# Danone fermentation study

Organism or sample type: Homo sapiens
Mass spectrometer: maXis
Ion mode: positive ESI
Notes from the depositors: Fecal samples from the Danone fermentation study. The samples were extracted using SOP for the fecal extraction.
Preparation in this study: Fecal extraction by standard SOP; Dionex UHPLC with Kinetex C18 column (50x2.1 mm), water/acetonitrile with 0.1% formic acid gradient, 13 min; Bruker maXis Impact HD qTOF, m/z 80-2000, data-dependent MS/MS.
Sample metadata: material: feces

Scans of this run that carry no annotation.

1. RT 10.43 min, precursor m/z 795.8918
99.082 60
117.091 41
467.323 31
496.330 34
554.374 49
583.388 30
612.921 45
679.464 42
737.500 34
793.496 100

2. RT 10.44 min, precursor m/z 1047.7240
87.043 4
99.081 5
737.505 5
1018.718 9
1019.720 4
1044.243 9
1044.727 17
1045.234 21
1045.749 21
1047.727 100

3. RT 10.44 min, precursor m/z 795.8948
99.079 35
117.090 39
157.120 38
389.247 33
409.277 33
447.294 42
496.333 45
505.330 33
621.419 54
793.496 100

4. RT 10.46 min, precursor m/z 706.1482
87.044 4
99.080 4
247.830 5
365.136 29
366.137 6
687.137 4
703.818 9
704.153 9
704.490 9
706.149 100

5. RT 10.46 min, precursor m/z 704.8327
87.044 16
325.218 10
365.135 100
366.139 13
409.271 10
447.292 10
505.338 17
621.416 13
679.454 12
704.832 26

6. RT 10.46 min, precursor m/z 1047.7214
87.042 6
203.125 4
1018.729 6
1023.700 3
1024.208 3
1044.228 11
1044.735 9
1045.241 17
1045.748 8
1047.722 100

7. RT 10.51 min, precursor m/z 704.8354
87.044 40
99.080 38
117.091 37
175.131 25
305.872 27
365.136 100
389.254 31
447.294 26
679.459 25
704.833 78

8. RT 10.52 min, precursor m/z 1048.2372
87.045 4
621.416 3
737.513 3
1044.229 6
1044.736 8
1045.254 12
1045.754 10
1046.262 8
1046.710 36
1048.235 100

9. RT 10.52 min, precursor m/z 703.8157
87.044 52
117.090 75
305.874 61
365.136 100
467.311 43
525.353 50
563.380 62
621.416 57
679.463 49
703.819 40

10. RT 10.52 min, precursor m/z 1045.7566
87.044 49
99.080 18
621.431 19
679.465 19
795.547 18
853.593 20
1023.710 20
1042.754 16
1044.238 41
1045.752 100

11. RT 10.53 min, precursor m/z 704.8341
117.090 39
215.145 31
267.180 30
365.136 100
389.255 26
447.295 37
467.311 29
621.421 30
679.459 30
704.836 75

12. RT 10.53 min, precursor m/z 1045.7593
87.045 38
99.081 39
117.090 35
563.385 29
679.466 45
795.540 36
911.637 28
969.677 31
1044.230 69
1045.753 100

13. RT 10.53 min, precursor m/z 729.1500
685.434 100
686.436 49
706.147 39
706.486 44
706.824 38
707.163 24
707.499 14
725.483 13
726.504 10
727.473 33

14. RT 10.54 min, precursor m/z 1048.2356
737.496 2
795.552 2
911.645 2
1044.238 3
1044.730 4
1045.246 12
1045.756 13
1046.257 11
1046.710 19
1048.231 100

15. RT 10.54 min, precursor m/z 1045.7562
87.043 23
175.133 27
447.298 29
563.383 25
737.502 36
795.549 50
854.602 25
911.634 26
1044.225 50
1045.751 100

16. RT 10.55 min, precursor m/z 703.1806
117.090 88
175.133 79
244.166 69
267.179 70
365.137 100
438.289 69
447.296 81
496.331 74
621.420 87
679.461 86

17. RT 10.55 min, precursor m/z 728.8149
337.101 12
685.437 100
686.441 51
706.152 73
706.490 99
706.820 55
707.493 16
724.828 12
725.498 28
725.827 16

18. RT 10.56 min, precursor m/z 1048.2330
87.044 2
795.544 3
911.623 2
1044.238 4
1044.734 4
1045.255 13
1045.754 12
1046.264 10
1046.710 15
1048.233 100

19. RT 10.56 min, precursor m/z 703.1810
117.091 75
186.125 66
365.135 89
380.248 72
447.294 68
467.309 100
505.336 71
563.379 70
621.418 62
679.463 80

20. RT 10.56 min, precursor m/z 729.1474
685.437 100
686.442 42
706.147 88
706.489 97
706.822 60
707.155 17
707.483 12
725.491 16
725.829 17
727.469 46

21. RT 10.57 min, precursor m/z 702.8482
81.031 68
99.080 88
117.090 100
325.220 73
365.135 72
438.286 85
447.294 85
467.310 78
679.462 84
699.489 70

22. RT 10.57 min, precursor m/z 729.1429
685.436 74
686.444 48
706.151 100
706.483 97
706.823 54
707.158 34
725.153 18
725.505 22
725.841 15
727.469 42

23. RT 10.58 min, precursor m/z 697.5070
117.090 100
233.180 62
267.176 64
273.192 58
409.269 49
447.296 69
467.310 47
496.329 60
505.333 47
525.352 51

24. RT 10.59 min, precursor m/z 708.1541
365.137 4
704.836 3
705.475 3
705.806 3
706.152 83
706.486 100

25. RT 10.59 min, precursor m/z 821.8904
87.043 27
518.125 12
706.480 30
802.894 100
803.212 44
803.558 48
803.888 19
819.614 16
819.896 18
820.237 38

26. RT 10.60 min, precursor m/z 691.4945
108.085 56
117.090 73
157.121 35
166.130 62
215.150 41
447.295 35
621.420 45
687.804 96
688.439 41
689.440 100

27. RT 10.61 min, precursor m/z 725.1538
685.438 70
686.434 27
687.444 11
706.153 91
706.487 100
706.819 62
707.155 21
723.509 14
723.585 9
725.154 48

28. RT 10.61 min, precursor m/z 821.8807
706.480 16
802.894 34
803.224 47
803.558 38
803.889 16
818.604 16
819.816 10
819.904 41
820.211 39
821.888 100

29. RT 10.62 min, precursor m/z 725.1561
438.283 9
685.436 58
686.438 29
706.153 77
706.489 100
706.821 46
707.159 21
707.490 12
723.512 13
725.158 64

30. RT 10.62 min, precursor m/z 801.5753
117.091 24
409.269 26
438.289 34
447.294 30
505.341 26
525.349 25
525.851 24
795.540 39
799.576 26
801.569 100

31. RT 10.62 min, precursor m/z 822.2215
87.041 22
802.884 44
803.226 45
803.557 48
818.262 14
818.592 20
819.913 12
820.222 42
820.572 45
822.231 100

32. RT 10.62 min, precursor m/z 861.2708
496.336 8
802.886 18
803.226 23
803.550 13
857.663 22
858.599 11
858.670 8
859.284 16
859.608 28
861.263 100

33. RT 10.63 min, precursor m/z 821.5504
87.044 11
802.890 27
803.226 33
803.554 28
803.884 15
817.579 11
818.587 10
818.624 11
819.902 24
821.552 100

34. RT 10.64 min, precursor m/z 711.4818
365.131 57
366.141 29
367.148 8
561.355 10
707.152 15
707.487 76
707.820 100
708.150 23
708.492 12
709.739 8

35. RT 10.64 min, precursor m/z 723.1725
175.133 17
305.204 15
337.108 17
685.441 100
686.442 28
706.157 51
706.509 14
719.470 14
720.603 17
721.496 48

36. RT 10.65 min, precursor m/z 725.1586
87.045 9
685.438 53
686.445 23
706.152 79
706.487 83
706.822 39
707.155 18
723.170 12
723.496 29
725.157 100

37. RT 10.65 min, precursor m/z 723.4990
87.045 46
685.439 100
686.433 35
706.154 79
706.482 51
719.991 23
721.509 31
721.603 17
721.850 17
723.495 27

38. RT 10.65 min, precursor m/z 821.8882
87.044 26
706.494 15
802.891 31
803.225 29
803.546 20
803.900 13
818.579 13
819.900 38
820.235 42
821.896 100

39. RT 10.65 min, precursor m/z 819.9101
337.090 32
532.421 44
533.429 29
706.147 62
802.873 58
803.554 42
815.535 38
816.064 100
816.531 44
816.585 32

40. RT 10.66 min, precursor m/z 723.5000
87.044 30
200.121 16
561.362 20
685.433 100
686.441 37
706.146 64
706.486 46
706.823 35
721.393 17
723.504 68

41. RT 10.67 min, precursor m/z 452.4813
121.099 8
162.928 9
259.091 9
303.990 8
315.979 8
365.075 10
365.146 9
450.204 13
450.754 12
452.477 100

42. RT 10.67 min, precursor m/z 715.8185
117.091 13
525.861 11
712.157 11
712.482 17
712.973 10
713.502 13
713.578 14
713.983 10
714.161 23
715.821 100

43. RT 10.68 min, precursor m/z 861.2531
87.043 31
409.264 26
583.393 26
802.897 90
803.219 74
803.563 63
858.073 29
858.557 28
859.275 100
859.614 79

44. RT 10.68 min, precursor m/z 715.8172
81.033 13
87.043 27
99.080 10
316.205 10
337.100 13
647.437 9
712.147 20
712.473 25
713.832 17
715.822 100

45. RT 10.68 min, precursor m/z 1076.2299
417.253 6
563.372 8
1047.747 15
1048.235 20
1052.718 7
1053.226 7
1073.229 22
1073.750 22
1074.255 18
1076.233 100

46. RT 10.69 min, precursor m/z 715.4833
81.030 14
87.043 16
285.859 13
380.255 13
467.311 13
711.808 16
712.150 24
712.475 19
713.582 12
715.479 100

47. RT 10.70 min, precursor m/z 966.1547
921.602 12
943.658 28
961.673 13
962.136 12
962.178 11
963.180 24
963.662 12
963.710 12
964.178 28
966.160 100

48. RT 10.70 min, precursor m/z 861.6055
554.887 5
706.144 6
802.889 11
803.228 9
803.545 8
803.894 9
859.271 14
859.607 17
859.948 7
861.595 100

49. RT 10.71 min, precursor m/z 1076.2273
87.044 15
1047.740 9
1048.220 11
1048.734 6
1052.712 8
1073.233 9
1073.270 7
1073.746 17
1074.254 19
1076.230 100

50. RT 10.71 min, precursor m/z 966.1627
337.105 13
812.880 6
931.121 6
945.136 9
961.639 7
962.647 7
963.162 16
963.692 21
964.180 12
966.164 100

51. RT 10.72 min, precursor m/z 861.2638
175.133 8
244.165 6
795.551 5
802.880 11
803.221 21
857.609 7
858.646 8
859.257 8
859.608 19
861.262 100

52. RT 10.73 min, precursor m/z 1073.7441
87.044 100
175.139 28
725.180 27
735.484 33
966.901 34
1047.718 31
1052.709 41
1053.215 69
1053.716 36
1071.221 30

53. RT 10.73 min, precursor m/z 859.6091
175.133 33
467.303 34
525.349 33
670.956 35
795.537 33
803.221 74
803.564 53
803.893 33
857.669 33
859.604 100

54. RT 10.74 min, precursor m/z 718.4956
87.044 27
101.094 18
117.092 31
157.123 19
337.105 24
621.422 18
715.485 68
715.819 100
716.149 68
716.485 43

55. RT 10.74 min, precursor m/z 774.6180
226.955 27
337.104 22
706.475 13
706.637 100
707.636 45
708.633 19
754.767 17
770.933 14
771.015 14
772.532 15

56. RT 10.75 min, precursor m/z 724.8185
87.043 13
117.090 7
200.119 6
685.437 29
686.434 13
706.489 8
706.814 11
722.514 6
723.165 23
724.819 100

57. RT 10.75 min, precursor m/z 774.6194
87.044 8
447.298 8
706.631 100
707.636 50
708.635 14
744.187 8
770.642 10
771.504 12
772.162 9
772.611 7

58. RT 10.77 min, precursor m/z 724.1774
87.043 67
117.090 42
438.292 41
467.304 30
685.429 100
686.440 34
706.145 35
706.489 38
721.500 38
724.180 64

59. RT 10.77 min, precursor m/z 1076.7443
87.045 4
1047.743 5
1048.216 5
1052.711 6
1053.731 7
1073.251 17
1073.774 8
1074.255 14
1074.773 13
1076.743 100

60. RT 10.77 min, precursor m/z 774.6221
706.626 100
707.633 55
708.623 6
725.507 8
725.848 6
728.614 7
770.517 11
770.619 17
771.125 7
771.535 6

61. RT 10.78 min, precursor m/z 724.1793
87.045 38
99.079 31
117.089 49
233.175 26
505.335 30
621.419 28
685.433 100
686.446 41
706.148 33
724.177 81

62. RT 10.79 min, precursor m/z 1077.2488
87.043 11
1052.734 4
1073.245 8
1073.748 12
1074.266 13
1074.775 13
1075.273 9
1075.618 7
1075.728 62
1077.248 100

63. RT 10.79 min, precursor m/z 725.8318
87.043 4
117.090 4
409.263 3
685.436 8
706.146 3
723.164 3
723.503 5
723.846 8
724.176 10
725.832 100

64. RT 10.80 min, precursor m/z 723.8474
99.081 34
117.091 33
267.177 36
389.253 46
438.288 36
447.294 40
505.330 34
621.418 32
685.434 100
723.848 91

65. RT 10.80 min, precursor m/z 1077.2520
87.044 4
200.119 4
1052.695 3
1073.253 6
1073.753 10
1074.257 10
1074.766 12
1075.275 7
1075.726 51
1077.250 100

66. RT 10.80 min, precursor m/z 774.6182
337.115 5
706.459 5
706.554 6
706.630 100
707.635 56
708.637 15
744.175 4
771.523 5
772.546 5
774.608 4

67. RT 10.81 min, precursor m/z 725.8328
99.079 3
117.091 3
409.269 3
563.383 2
685.435 5
686.435 2
723.503 4
723.844 9
724.177 10
725.832 100

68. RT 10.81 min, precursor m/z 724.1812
87.044 57
117.090 54
267.177 35
389.250 42
438.288 50
505.331 39
563.374 39
685.437 94
686.441 45
724.180 100

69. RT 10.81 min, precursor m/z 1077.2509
87.042 4
117.092 3
795.540 3
853.588 3
1073.746 4
1074.273 7
1074.782 13
1075.273 8
1075.729 33
1077.253 100

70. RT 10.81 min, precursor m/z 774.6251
90.976 5
226.942 5
706.634 100
707.638 42
708.662 9
712.465 5
725.496 13
725.852 7
728.614 6
729.629 6

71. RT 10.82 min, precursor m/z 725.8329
117.091 3
267.177 3
325.222 3
409.268 3
496.331 3
563.369 3
685.436 4
723.844 8
724.183 9
725.834 100

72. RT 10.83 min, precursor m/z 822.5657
233.175 9
325.215 11
802.889 17
803.547 12
819.602 10
819.896 12
820.228 16
820.570 32
820.916 15
822.565 100

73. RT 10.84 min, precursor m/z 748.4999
724.815 18
725.502 100
725.696 14
725.832 68
726.167 96
726.513 31
726.829 17
745.176 28
745.506 20
745.603 21

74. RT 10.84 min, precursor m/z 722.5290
117.090 72
305.873 86
325.220 84
447.299 87
496.332 100
505.338 88
525.351 72
563.375 72
621.411 77
679.463 76

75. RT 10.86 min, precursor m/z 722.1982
99.080 76
117.090 72
305.872 70
389.253 70
409.269 87
438.291 73
467.308 90
505.337 66
621.421 73
679.458 100

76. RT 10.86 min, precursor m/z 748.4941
213.110 7
725.147 8
725.495 85
725.836 100
726.167 40
726.501 29
744.838 21
745.178 15
745.562 6
745.851 12

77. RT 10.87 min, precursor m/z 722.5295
117.091 100
267.178 91
438.292 70
447.294 77
467.311 77
496.325 67
505.336 72
563.376 72
621.416 87
679.460 72

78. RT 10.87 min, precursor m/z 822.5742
447.285 6
583.386 6
803.221 9
819.900 7
820.252 6
820.561 13
820.648 7
820.905 18
821.055 7
822.569 100

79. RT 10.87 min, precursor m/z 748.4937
725.502 63
725.834 100
726.172 57
726.506 34
726.842 20
744.501 12
744.834 15
745.173 27
745.511 19
745.584 11

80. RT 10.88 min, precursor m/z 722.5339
99.080 84
117.090 100
363.915 68
389.250 92
409.266 64
438.286 81
447.294 79
467.307 92
505.338 74
679.459 94

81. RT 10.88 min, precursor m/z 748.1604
725.495 82
725.836 100
726.167 75
726.502 51
726.837 21
744.164 16
744.504 40
744.835 46
745.172 19
745.499 15

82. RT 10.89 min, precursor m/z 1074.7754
157.122 22
447.295 22
621.417 21
679.461 28
726.162 17
737.499 22
738.511 18
853.581 20
1073.249 24
1074.778 100

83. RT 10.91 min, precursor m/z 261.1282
103.006 5
138.061 5
234.078 5
245.097 5
245.179 3
261.126 100

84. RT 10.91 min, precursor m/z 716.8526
81.031 47
117.090 100
247.832 47
409.269 47
438.287 82
447.296 63
467.312 60
496.332 79
505.331 44
621.419 42

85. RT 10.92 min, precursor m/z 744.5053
261.178 8
525.349 8
725.500 63
725.834 95
726.160 64
726.501 23
741.506 10
742.527 12
742.855 13
744.504 100

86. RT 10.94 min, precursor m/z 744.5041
87.044 10
725.497 70
725.832 87
726.166 53
726.497 24
726.840 13
741.192 6
742.509 18
742.846 23
744.502 100

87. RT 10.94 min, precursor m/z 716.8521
99.081 74
117.090 100
233.175 68
247.832 96
286.856 83
380.244 74
389.252 67
409.269 78
438.290 83
447.293 72

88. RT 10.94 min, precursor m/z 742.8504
81.032 26
87.043 34
101.098 23
588.889 25
676.637 20
725.506 77
725.832 100
726.154 38
740.509 34
742.842 64

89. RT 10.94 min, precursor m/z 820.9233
117.090 34
215.144 29
226.952 24
505.336 29
583.402 37
726.488 29
817.620 24
817.919 24
819.260 49
820.917 100

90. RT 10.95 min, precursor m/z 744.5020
87.046 12
676.621 6
725.504 83
725.836 86
726.173 50
726.501 20
726.841 7
742.511 20
742.847 29
744.503 100

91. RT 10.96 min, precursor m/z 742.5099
81.034 26
87.043 46
329.210 26
337.105 51
725.499 92
725.829 100
739.270 26
739.817 27
740.513 36
742.512 63

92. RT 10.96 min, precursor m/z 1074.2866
447.300 71
679.462 86
737.510 100
795.534 63
795.556 64
796.559 59
853.587 69
911.628 62
969.677 70
1072.301 71

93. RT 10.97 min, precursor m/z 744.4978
81.030 6
203.130 8
725.499 46
725.834 58
726.174 40
726.501 19
726.854 7
742.515 18
742.847 35
744.505 100

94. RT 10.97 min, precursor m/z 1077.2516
621.413 2
737.510 2
795.549 3
853.593 3
854.585 2
1074.279 11
1074.778 11
1075.276 7
1075.728 4
1077.254 100

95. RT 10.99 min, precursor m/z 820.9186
157.121 17
305.871 23
525.848 19
583.403 17
583.895 17
670.463 19
725.856 18
737.508 22
795.542 18
820.919 100

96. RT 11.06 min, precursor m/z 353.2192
124.087 11
148.086 11
230.103 4
230.139 100
231.144 19
271.012 4
288.854 4
306.855 3
326.906 3
353.219 5

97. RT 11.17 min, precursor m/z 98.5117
77.999 11
78.999 11
83.996 4
87.004 100
88.004 9
88.023 5
90.949 3
96.009 87
97.010 32

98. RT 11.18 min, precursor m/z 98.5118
80.976 3
87.004 100
88.004 3
89.002 3
90.948 13
92.947 6
95.014 4
96.009 70
97.009 26

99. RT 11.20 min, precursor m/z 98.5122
77.997 6
82.997 6
86.006 13
87.004 100
88.003 7
88.951 9
90.948 8
96.009 96
96.922 5
97.007 13

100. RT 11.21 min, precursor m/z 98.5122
84.950 4
86.006 3
87.003 100
87.075 3
88.002 4
89.965 3
90.948 6
95.012 3
96.009 74
97.011 20
